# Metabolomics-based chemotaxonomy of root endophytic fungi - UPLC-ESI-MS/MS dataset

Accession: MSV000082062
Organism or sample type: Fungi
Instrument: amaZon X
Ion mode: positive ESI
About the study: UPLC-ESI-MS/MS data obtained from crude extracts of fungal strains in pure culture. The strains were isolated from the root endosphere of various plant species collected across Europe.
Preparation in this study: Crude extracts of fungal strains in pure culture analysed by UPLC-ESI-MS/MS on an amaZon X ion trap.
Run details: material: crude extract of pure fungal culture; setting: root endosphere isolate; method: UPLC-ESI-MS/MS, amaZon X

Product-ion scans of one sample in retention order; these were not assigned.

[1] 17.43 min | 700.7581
#,m/z,norm. int.
1,429.140,7.1
2,646.597,7.8
3,647.553,7.7
4,664.565,8.7
5,664.766,4.4
6,665.592,12.5
7,682.648,100.0
8,683.601,34.2
9,683.830,7.0

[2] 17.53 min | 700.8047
#,m/z,norm. int.
1,282.192,7.3
2,429.070,7.8
3,646.501,11.4
4,664.612,19.6
5,665.640,12.9
6,682.608,100.0
7,683.585,48.2
8,684.523,4.1

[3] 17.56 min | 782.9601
#,m/z,norm. int.
1,499.241,66.4
2,517.848,52.0
3,576.209,73.4
4,597.490,76.9
5,611.334,57.1
6,628.334,56.6
7,704.303,98.8
8,723.567,78.4
9,735.288,100.0
10,735.673,88.2

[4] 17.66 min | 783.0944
#,m/z,norm. int.
1,454.148,35.5
2,492.890,85.8
3,535.397,69.0
4,633.148,37.4
5,666.679,73.9
6,737.741,57.3
7,742.772,100.0
8,748.210,35.3
9,765.053,34.2
10,765.992,46.8

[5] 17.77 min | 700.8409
#,m/z,norm. int.
1,634.615,6.9
2,646.581,10.4
3,664.596,12.4
4,682.650,100.0
5,683.574,41.3

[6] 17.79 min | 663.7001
#,m/z,norm. int.
1,495.078,62.5
2,495.965,12.4
3,496.255,14.0
4,549.135,16.9
5,549.340,14.7
6,551.261,72.9
7,552.185,33.4
8,607.330,100.0
9,608.330,26.3
10,647.178,11.2

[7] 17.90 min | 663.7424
#,m/z,norm. int.
1,336.010,9.9
2,380.053,12.8
3,495.086,59.0
4,496.080,24.7
5,551.197,81.8
6,552.165,29.5
7,562.184,10.1
8,607.314,100.0
9,607.730,9.4
10,608.369,52.9
